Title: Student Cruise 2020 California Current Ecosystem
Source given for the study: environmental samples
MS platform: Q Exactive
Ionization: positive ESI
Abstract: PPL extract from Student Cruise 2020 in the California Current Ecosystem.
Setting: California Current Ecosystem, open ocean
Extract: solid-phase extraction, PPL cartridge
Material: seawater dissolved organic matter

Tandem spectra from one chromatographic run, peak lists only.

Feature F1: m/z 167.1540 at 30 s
84.960; 100%
102.971; 25%
120.981; 14%
125.071; 3%
125.986; 3%
143.997; 5%
167.154; 49%

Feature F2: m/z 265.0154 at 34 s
102.055; 3%
134.999; 4%
144.065; 11%
166.917; 2%
173.092; 4%
190.988; 9%
200.973; 22%
203.103; 21%
218.984; 100%
242.000; 9%

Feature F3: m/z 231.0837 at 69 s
83.050; 6%
95.050; 6%
109.065; 5%
111.044; 7%
128.071; 6%
130.086; 9%
137.060; 6%
213.125; 7%
214.123; 8%
231.084; 100%

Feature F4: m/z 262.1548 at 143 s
83.050; 2%
97.076; 20%
111.044; 2%
115.087; 2%
121.065; 38%
128.071; 2%
177.102; 5%
201.102; 4%
219.113; 41%
262.152; 100%

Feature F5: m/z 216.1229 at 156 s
97.065; 54%
124.076; 45%
125.060; 90%
139.075; 47%
142.086; 68%
156.102; 49%
157.086; 100%
184.097; 37%
198.112; 38%
216.122; 87%

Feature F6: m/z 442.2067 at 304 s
329.138; 60%
343.154; 59%
347.112; 54%
361.128; 69%
361.165; 65%
379.135; 56%
389.160; 95%
407.132; 100%
407.171; 96%
442.211; 67%

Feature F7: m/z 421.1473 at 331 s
83.050; 2%
95.050; 3%
105.070; 2%
109.065; 3%
269.117; 2%
343.122; 6%
389.172; 3%
403.188; 3%
404.176; 3%
421.146; 100%

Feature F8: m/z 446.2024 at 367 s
273.112; 63%
291.123; 60%
319.118; 77%
333.133; 88%
351.144; 90%
379.137; 100%
393.151; 70%
397.149; 78%
411.164; 74%
446.199; 73%

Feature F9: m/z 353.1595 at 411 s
173.096; 33%
187.112; 33%
215.107; 45%
229.122; 33%
233.116; 30%
243.102; 33%
261.111; 32%
275.127; 45%
303.122; 34%
353.156; 100%

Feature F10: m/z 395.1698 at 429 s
215.107; 44%
229.122; 48%
243.102; 42%
257.117; 53%
271.132; 45%
285.111; 41%
299.126; 41%
317.137; 56%
345.132; 41%
395.167; 100%

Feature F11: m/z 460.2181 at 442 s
231.102; 58%
245.117; 62%
273.112; 69%
315.122; 61%
333.133; 98%
361.128; 70%
365.160; 87%
379.136; 76%
393.152; 100%
411.164; 81%

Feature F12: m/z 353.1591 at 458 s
173.096; 75%
201.091; 86%
215.107; 88%
233.117; 71%
243.102; 77%
261.111; 78%
275.128; 80%
321.133; 100%
335.242; 100%
353.158; 75%

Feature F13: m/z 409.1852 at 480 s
107.086; 63%
253.123; 66%
257.116; 62%
271.133; 73%
285.149; 65%
299.128; 90%
331.154; 78%
351.248; 75%
391.229; 70%
409.181; 100%

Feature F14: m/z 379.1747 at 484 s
213.127; 38%
227.107; 42%
241.123; 51%
259.133; 40%
269.117; 41%
287.127; 54%
301.143; 51%
329.138; 40%
347.149; 45%
379.173; 100%

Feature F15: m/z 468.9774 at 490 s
145.065; 1%
146.072; 2%
168.005; 1%
169.013; 17%
174.067; 32%
175.075; 11%
186.016; 4%
300.971; 2%
326.951; 2%
468.978; 100%

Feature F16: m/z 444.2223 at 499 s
160.112; 74%
257.117; 68%
303.123; 64%
317.139; 80%
335.149; 62%
345.133; 54%
349.165; 73%
363.144; 61%
377.157; 77%
395.170; 100%

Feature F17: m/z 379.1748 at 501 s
157.101; 24%
199.112; 26%
227.107; 31%
241.122; 34%
259.132; 25%
287.128; 33%
301.143; 34%
329.174; 25%
347.149; 28%
379.173; 100%

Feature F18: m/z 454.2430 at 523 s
156.102; 43%
299.163; 52%
327.157; 58%
341.173; 45%
348.253; 100%
359.183; 62%
387.181; 65%
405.142; 54%
405.189; 66%
419.209; 51%

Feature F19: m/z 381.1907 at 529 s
109.065; 58%
215.107; 60%
229.122; 64%
243.138; 71%
271.133; 86%
275.128; 82%
289.144; 96%
303.159; 64%
317.139; 100%
349.165; 84%

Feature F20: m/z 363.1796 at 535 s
81.070; 37%
211.112; 34%
225.128; 38%
229.122; 35%
243.138; 40%
271.133; 45%
285.149; 54%
303.159; 36%
331.154; 42%
363.179; 100%

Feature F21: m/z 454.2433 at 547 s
267.138; 49%
313.144; 49%
327.159; 86%
345.170; 69%
359.186; 80%
373.165; 56%
387.179; 75%
405.196; 100%
419.207; 53%
436.270; 84%

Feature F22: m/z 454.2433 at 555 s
104.107; 62%
107.086; 56%
184.073; 81%
257.211; 67%
327.159; 77%
345.170; 56%
359.185; 89%
373.164; 55%
387.180; 91%
405.194; 100%

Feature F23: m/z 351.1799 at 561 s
171.116; 88%
185.132; 68%
213.127; 83%
231.138; 82%
241.122; 92%
259.133; 98%
273.147; 100%
301.142; 67%
319.152; 94%
351.177; 78%

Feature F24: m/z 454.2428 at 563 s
104.107; 88%
184.073; 100%
299.165; 56%
327.159; 73%
345.170; 59%
359.186; 62%
373.165; 54%
387.178; 71%
405.193; 93%
419.206; 50%

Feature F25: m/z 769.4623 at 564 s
95.050; 1%
98.097; 1%
107.086; 1%
112.113; 1%
655.410; 2%
673.420; 5%
691.432; 13%
709.442; 27%
751.453; 4%
769.463; 100%

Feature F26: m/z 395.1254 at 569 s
81.070; 63%
109.065; 61%
119.086; 65%
137.060; 51%
229.123; 55%
275.128; 63%
285.149; 61%
313.180; 64%
331.191; 95%
363.217; 100%

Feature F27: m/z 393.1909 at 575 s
119.086; 54%
173.096; 62%
227.107; 57%
233.116; 55%
241.122; 62%
255.138; 67%
283.133; 57%
301.143; 74%
361.162; 59%
393.188; 100%

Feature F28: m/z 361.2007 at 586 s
93.070; 39%
107.086; 44%
119.086; 41%
227.107; 39%
269.153; 57%
283.169; 58%
301.180; 57%
311.164; 41%
329.174; 82%
361.199; 100%

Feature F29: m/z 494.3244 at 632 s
81.070; 3%
95.086; 4%
104.107; 4%
109.101; 3%
160.097; 13%
192.123; 2%
232.154; 8%
303.208; 11%
458.347; 100%
494.324; 98%

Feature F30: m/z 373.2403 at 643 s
81.071; 57%
93.070; 43%
95.086; 58%
105.070; 37%
107.086; 40%
109.102; 46%
119.086; 37%
133.101; 39%
341.212; 49%
373.236; 100%

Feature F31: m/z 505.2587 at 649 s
81.070; 9%
95.086; 12%
107.086; 12%
109.101; 7%
119.085; 9%
121.101; 9%
133.101; 11%
135.116; 8%
469.332; 11%
505.256; 100%

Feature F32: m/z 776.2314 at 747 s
91.058; 85%
167.055; 26%
223.064; 33%
225.043; 35%
285.009; 74%
299.061; 99%
355.070; 100%
359.028; 68%
371.101; 24%
429.088; 25%

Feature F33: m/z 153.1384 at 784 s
89.002; 93%
98.008; 40%
100.015; 12%
101.011; 16%
112.018; 18%
117.960; 50%
130.017; 16%
135.970; 23%
140.976; 11%
153.139; 100%
